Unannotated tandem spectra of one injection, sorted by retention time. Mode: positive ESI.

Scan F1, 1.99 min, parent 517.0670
- BIG PEAKS, 20-100%: 343.9978
- MID-SIZE PEAKS, 5-20%: 265.9868 362.0085 476.0402 494.0518
- SMALL PEAKS, 0-5%: 264.9810 277.9868 334.0135 338.0056 386.0081

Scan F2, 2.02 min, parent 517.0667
- BIG PEAKS, 20-100%: 343.9979
- MID-SIZE PEAKS, 5-20%: 265.9878 277.9873 338.0078 362.0085 476.0410 494.0504
- SMALL PEAKS, 0-5%: 316.0020 334.0136 386.0102

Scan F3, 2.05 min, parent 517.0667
- BIG PEAKS, 20-100%: 343.9979
- MID-SIZE PEAKS, 5-20%: 265.9871 338.0082 362.0087 476.0406 494.0508
- SMALL PEAKS, 0-5%: 264.9799 277.9879 325.0009 334.0132

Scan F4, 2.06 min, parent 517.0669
- BIG PEAKS, 20-100%: 343.9979
- MID-SIZE PEAKS, 5-20%: 265.9874 338.0078 362.0083 476.0399 494.0518
- SMALL PEAKS, 0-5%: 264.9801 277.9868 316.0027 334.0145

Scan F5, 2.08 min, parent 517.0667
- BIG PEAKS, 20-100%: 343.9979 362.0085
- MID-SIZE PEAKS, 5-20%: 264.9794 265.9868 277.9876 334.0133 338.0091 476.0408 494.0515
- SMALL PEAKS, 0-5%: 404.0193

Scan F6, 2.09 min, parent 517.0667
- BIG PEAKS, 20-100%: 343.9978 362.0086
- MID-SIZE PEAKS, 5-20%: 264.9794 265.9876 338.0087 476.0401 494.0493
- SMALL PEAKS, 0-5%: 277.9870 334.0133 386.0058

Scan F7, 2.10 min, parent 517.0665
- BIG PEAKS, 20-100%: 343.9979
- MID-SIZE PEAKS, 5-20%: 265.9869 277.9864 338.0084 362.0090 476.0402 494.0489
- SMALL PEAKS, 0-5%: 264.9789 334.0132 398.0091

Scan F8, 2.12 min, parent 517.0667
- BIG PEAKS, 20-100%: 343.9978
- MID-SIZE PEAKS, 5-20%: 265.9878 338.0086 362.0082 476.0419 494.0515
- SMALL PEAKS, 0-5%: 264.9784 277.9878 334.0125 404.0194

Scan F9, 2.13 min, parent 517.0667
- BIG PEAKS, 20-100%: 343.9980
- MID-SIZE PEAKS, 5-20%: 265.9871 277.9862 338.0085 362.0073 476.0365 494.0519
- SMALL PEAKS, 0-5%: 316.0027 334.0131 398.0074

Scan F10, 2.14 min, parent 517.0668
- BIG PEAKS, 20-100%: 343.9978
- MID-SIZE PEAKS, 5-20%: 265.9865 338.0096 362.0090 476.0410 494.0518
- SMALL PEAKS, 0-5%: 222.8342 316.0046 329.3675 339.9017

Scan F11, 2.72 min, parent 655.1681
- BIG PEAKS, 20-100%: 337.0368 355.0477
- MID-SIZE PEAKS, 5-20%: 121.0649 211.0053 234.9890 289.0162
- SMALL PEAKS, 0-5%: 253.0158 334.6711 378.0251 379.0299

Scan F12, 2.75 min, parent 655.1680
- BIG PEAKS, 20-100%: 337.0374 355.0474
- MID-SIZE PEAKS, 5-20%: 211.0049 234.9892 289.0150
- SMALL PEAKS, 0-5%: 55.0527 77.0837 82.9196 127.9039 296.0677

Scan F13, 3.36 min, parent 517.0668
- BIG PEAKS, 20-100%: 343.9981
- MID-SIZE PEAKS, 5-20%: 265.9875 338.0091 362.0076 476.0412 494.0526
- SMALL PEAKS, 0-5%: 264.9788 277.9882 316.0040 334.0147

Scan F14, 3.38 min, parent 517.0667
- BIG PEAKS, 20-100%: 343.9980
- MID-SIZE PEAKS, 5-20%: 265.9875 277.9881 338.0085 362.0081 476.0395 494.0512
- SMALL PEAKS, 0-5%: 264.9783 334.0127 398.0077

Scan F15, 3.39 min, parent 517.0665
- BIG PEAKS, 20-100%: 343.9978
- MID-SIZE PEAKS, 5-20%: 265.9869 277.9875 338.0085 362.0083 476.0397 494.0516
- SMALL PEAKS, 0-5%: 264.9792 334.0136 398.0089

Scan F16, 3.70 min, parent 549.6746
- BIG PEAKS, 20-100%: 163.0390 389.1483
- MID-SIZE PEAKS, 5-20%: 164.0423 372.1255 387.1407 390.1515 407.1587
- SMALL PEAKS, 0-5%: 189.0518 352.1117 388.1443

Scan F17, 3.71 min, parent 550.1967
- BIG PEAKS, 20-100%: 163.0390 550.1977
- MID-SIZE PEAKS, 5-20%: 164.0424 389.1486 390.1516
- SMALL PEAKS, 0-5%: 165.0445 374.0765 388.1446 391.1538 407.1580

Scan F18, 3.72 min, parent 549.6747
- BIG PEAKS, 20-100%: 163.0390 389.1482
- MID-SIZE PEAKS, 5-20%: 164.0424 372.1249 387.1419 390.1515 407.1587
- SMALL PEAKS, 0-5%: 145.0284 189.0526 408.1613

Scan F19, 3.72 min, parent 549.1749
- BIG PEAKS, 20-100%: 163.0390 389.1481
- MID-SIZE PEAKS, 5-20%: 164.0423 372.1254 387.1411 407.1589
- SMALL PEAKS, 0-5%: 189.0522 203.0525 371.1369 390.1518

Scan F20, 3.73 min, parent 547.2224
- BIG PEAKS, 20-100%: 163.0390 370.1748 389.1483
- MID-SIZE PEAKS, 5-20%: 153.1275 195.0778 276.1041 280.1434 361.1696 370.6765 372.1252

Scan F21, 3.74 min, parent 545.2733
- BIG PEAKS, 20-100%: 370.1747
- MID-SIZE PEAKS, 5-20%: 195.0779 267.0988 271.1379 276.1044 280.1432 289.1483 361.1694 370.6763
- SMALL PEAKS, 0-5%: 389.1478

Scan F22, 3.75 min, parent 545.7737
- BIG PEAKS, 20-100%: 370.1748 370.6765
- MID-SIZE PEAKS, 5-20%: 195.0777 267.0992 276.1039 280.1429 289.1491 361.1693 361.6705 371.1785

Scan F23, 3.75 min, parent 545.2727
- BIG PEAKS, 20-100%: 370.1750 370.6765
- MID-SIZE PEAKS, 5-20%: 163.0397 163.0758 164.0790 194.0893 195.0783 361.1690 389.1480 499.1501

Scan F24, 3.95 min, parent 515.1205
- BIG PEAKS, 20-100%: 239.0373 383.0789
- MID-SIZE PEAKS, 5-20%: 198.9693 216.9783 234.9901 246.9898 334.6620 440.9596 450.3899 515.1186

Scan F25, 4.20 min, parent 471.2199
- BIG PEAKS, 20-100%: 309.1673 471.2239
- MID-SIZE PEAKS, 5-20%: 339.0527
- SMALL PEAKS, 0-5%: 137.0586 195.0092 234.9898 237.0194 291.1573 333.0802 335.0953

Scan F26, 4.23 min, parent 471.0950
- BIG PEAKS, 20-100%: 234.9901 339.0527
- MID-SIZE PEAKS, 5-20%: 137.0598 195.0109 216.9800 237.0216 249.0219 273.0209 309.1673 471.1002

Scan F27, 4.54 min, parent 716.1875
- BIG PEAKS, 20-100%: 303.0499 403.0498 484.0759 503.1794
- MID-SIZE PEAKS, 5-20%: 252.0936 377.0180 419.0281 484.5777 503.0531 521.0612

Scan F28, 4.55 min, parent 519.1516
- BIG PEAKS, 20-100%: 387.1100
- MID-SIZE PEAKS, 5-20%: 234.9902 243.0680 285.0785 297.0785 369.0993 519.1528
- SMALL PEAKS, 0-5%: 153.1276 246.9896 299.0620

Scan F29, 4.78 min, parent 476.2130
- BIG PEAKS, 20-100%: 73.0291 85.0290 97.0289 115.0393 127.0392 133.0497 145.0497 165.0912 476.2186
- MID-SIZE PEAKS, 5-20%: 163.0605

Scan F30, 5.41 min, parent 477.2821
- BIG PEAKS, 20-100%: 477.2860
- MID-SIZE PEAKS, 5-20%: 277.1407 361.1995 445.2583 459.2755
- SMALL PEAKS, 0-5%: 194.0921 222.8204 261.1471 361.1623 419.2452

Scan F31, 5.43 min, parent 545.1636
- BIG PEAKS, 20-100%: 317.0860 545.1712
- MID-SIZE PEAKS, 5-20%: 203.0530 499.1853
- SMALL PEAKS, 0-5%: 64.9075 186.0653 201.0376 207.1207 251.0686 335.1265

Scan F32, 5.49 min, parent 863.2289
- BIG PEAKS, 20-100%: 261.0274 365.0912 383.1012 407.1012 425.1122 451.0921
- MID-SIZE PEAKS, 5-20%: 219.0170 237.0284 281.0696 347.0793

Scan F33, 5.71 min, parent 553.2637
- BIG PEAKS, 20-100%: 259.1310 333.0794 553.2684
- MID-SIZE PEAKS, 5-20%: 317.0855 334.7343 334.7736 335.0943
- SMALL PEAKS, 0-5%: 81.0706 283.8705 422.8603

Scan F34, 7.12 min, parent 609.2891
- BIG PEAKS, 20-100%: 481.1679 609.2868
- MID-SIZE PEAKS, 5-20%: 334.8528 445.2038
- SMALL PEAKS, 0-5%: 159.9282 224.8008 243.9832 267.9801 422.9702 535.2152

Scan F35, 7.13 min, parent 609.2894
- BIG PEAKS, 20-100%: 481.1671 609.2846
- MID-SIZE PEAKS, 5-20%: 334.8382 422.9806
- SMALL PEAKS, 0-5%: 82.9250 169.9136 422.9306

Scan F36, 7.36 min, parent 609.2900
- BIG PEAKS, 20-100%: 609.2818
- MID-SIZE PEAKS, 5-20%: 334.7487 334.7842 481.1677 535.2162
- SMALL PEAKS, 0-5%: 64.9791 138.1488 334.8211 557.4463

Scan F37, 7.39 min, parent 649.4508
- BIG PEAKS, 20-100%: 177.0884 193.1201 207.0992 223.1304 253.1406
- MID-SIZE PEAKS, 5-20%: 59.0499 269.1724 299.1816 334.7524 334.7879

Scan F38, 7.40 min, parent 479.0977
- BIG PEAKS, 20-100%: 303.0501 479.0960
- MID-SIZE PEAKS, 5-20%: 402.0554
- SMALL PEAKS, 0-5%: 85.0292 113.0240 275.0153 293.0458 303.0849 308.9057 402.1027

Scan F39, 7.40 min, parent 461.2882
- BIG PEAKS, 20-100%: 191.1046 209.1140 329.2089 411.2501 427.2840 429.2606 461.2908
- MID-SIZE PEAKS, 5-20%: 189.1253 334.7511 334.7867

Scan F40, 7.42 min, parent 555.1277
- BIG PEAKS, 20-100%: 555.1270
- MID-SIZE PEAKS, 5-20%: 155.0104 313.2739
- SMALL PEAKS, 0-5%: 95.0860 98.9842 239.2365 317.0634 393.2399 401.2901 478.0878

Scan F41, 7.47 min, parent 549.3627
- BIG PEAKS, 20-100%: 135.0806 163.0727 177.0885 207.0990 223.1304 239.1255 253.1408 325.1789
- MID-SIZE PEAKS, 5-20%: 265.1811 315.1774

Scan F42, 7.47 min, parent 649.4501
- BIG PEAKS, 20-100%: 177.0885 193.1198 207.0991 223.1303 253.1408
- MID-SIZE PEAKS, 5-20%: 131.1068 269.1719 299.1826
- SMALL PEAKS, 0-5%: 59.0500 283.1510

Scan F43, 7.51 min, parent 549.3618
- BIG PEAKS, 20-100%: 163.0727 177.0884 207.0991 223.1303 239.1249 253.1407
- MID-SIZE PEAKS, 5-20%: 209.1151 269.1357 283.1513 315.1783

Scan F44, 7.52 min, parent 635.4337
- BIG PEAKS, 20-100%: 177.0884 179.1042 193.1197 207.0990 223.1303 253.1406
- MID-SIZE PEAKS, 5-20%: 131.1066 163.0726 209.1143 239.1253

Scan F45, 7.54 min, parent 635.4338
- BIG PEAKS, 20-100%: 177.0884 179.1041 193.1199 207.0991 223.1304 253.1405
- MID-SIZE PEAKS, 5-20%: 163.0728 209.1142 239.1250 255.1561

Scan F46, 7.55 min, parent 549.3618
- BIG PEAKS, 20-100%: 163.0727 177.0884 207.0990 223.1302 239.1250 253.1407
- MID-SIZE PEAKS, 5-20%: 179.1040 209.1140 269.1355 283.1511

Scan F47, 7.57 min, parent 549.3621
- BIG PEAKS, 20-100%: 163.0726 177.0884 207.0990 223.1303 239.1256 253.1408
- MID-SIZE PEAKS, 5-20%: 179.1040 209.1147 269.1361 315.1783

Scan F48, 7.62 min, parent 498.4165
- BIG PEAKS, 20-100%: 171.0141 239.1130 475.4003
- MID-SIZE PEAKS, 5-20%: 153.0035 155.0191 221.1024 223.1182 391.3062
- SMALL PEAKS, 0-5%: 194.0304 407.3009

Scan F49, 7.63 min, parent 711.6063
- BIG PEAKS, 20-100%: 69.0455 173.0102 459.3237 711.6051
- MID-SIZE PEAKS, 5-20%: 157.0147
- SMALL PEAKS, 0-5%: 299.9990 409.2944 547.9775 633.5297 693.5993

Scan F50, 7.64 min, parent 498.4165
- BIG PEAKS, 20-100%: 171.0140 239.1130 391.3062 475.3999
- MID-SIZE PEAKS, 5-20%: 153.0034 155.0191 221.1026 223.1180
- SMALL PEAKS, 0-5%: 194.0303 407.3013

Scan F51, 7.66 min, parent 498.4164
- BIG PEAKS, 20-100%: 171.0141 239.1131 391.3060 475.4001
- MID-SIZE PEAKS, 5-20%: 153.0035 155.0191 221.1026 223.1182
- SMALL PEAKS, 0-5%: 137.0085 194.0300

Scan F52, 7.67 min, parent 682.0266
- BIG PEAKS, 20-100%: 313.2268 355.3228 562.3448 590.9257 604.3578 622.3637 664.3730

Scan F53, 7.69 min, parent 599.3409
- BIG PEAKS, 20-100%: 461.1995 599.3382
- MID-SIZE PEAKS, 5-20%: 333.0790 463.2148 471.2187
- SMALL PEAKS, 0-5%: 176.1489 335.0949 372.3143 525.2672 558.9442

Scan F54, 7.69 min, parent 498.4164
- BIG PEAKS, 20-100%: 171.0140 239.1130 475.4000
- MID-SIZE PEAKS, 5-20%: 153.0035 155.0191 221.1026 223.1181 391.3059
- SMALL PEAKS, 0-5%: 194.0301 407.3006

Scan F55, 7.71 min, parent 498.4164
- BIG PEAKS, 20-100%: 171.0140 239.1129 475.3998
- MID-SIZE PEAKS, 5-20%: 153.0034 155.0191 221.1024 223.1181 391.3058
- SMALL PEAKS, 0-5%: 137.0085 194.0301

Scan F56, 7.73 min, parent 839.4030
- BIG PEAKS, 20-100%: 559.2507 579.2787 619.2737 633.2904 677.3140 679.2938 693.3087 805.4014 839.4031
- MID-SIZE PEAKS, 5-20%: 573.2653

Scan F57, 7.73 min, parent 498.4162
- BIG PEAKS, 20-100%: 171.0140 239.1130 475.3999
- MID-SIZE PEAKS, 5-20%: 153.0035 155.0191 221.1026 223.1181 391.3058
- SMALL PEAKS, 0-5%: 194.0304 457.3887

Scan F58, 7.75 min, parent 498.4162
- BIG PEAKS, 20-100%: 171.0141 239.1130 391.3060 475.4000
- MID-SIZE PEAKS, 5-20%: 153.0035 155.0191 194.0302 221.1023 223.1181
- SMALL PEAKS, 0-5%: 407.3005

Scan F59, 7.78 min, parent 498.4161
- BIG PEAKS, 20-100%: 171.0141 239.1131 475.4001
- MID-SIZE PEAKS, 5-20%: 153.0035 155.0192 221.1026 223.1182 391.3061
- SMALL PEAKS, 0-5%: 137.0086 194.0302

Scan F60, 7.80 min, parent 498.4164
- BIG PEAKS, 20-100%: 171.0141 239.1130 475.4001
- MID-SIZE PEAKS, 5-20%: 153.0035 155.0191 221.1025 223.1181 236.1493 391.3061
- SMALL PEAKS, 0-5%: 194.0302

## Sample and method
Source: Betula papyrifera
MS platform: Orbitrap Fusion
Material: stem
Setting: botanical garden, adult live plants
Dataset: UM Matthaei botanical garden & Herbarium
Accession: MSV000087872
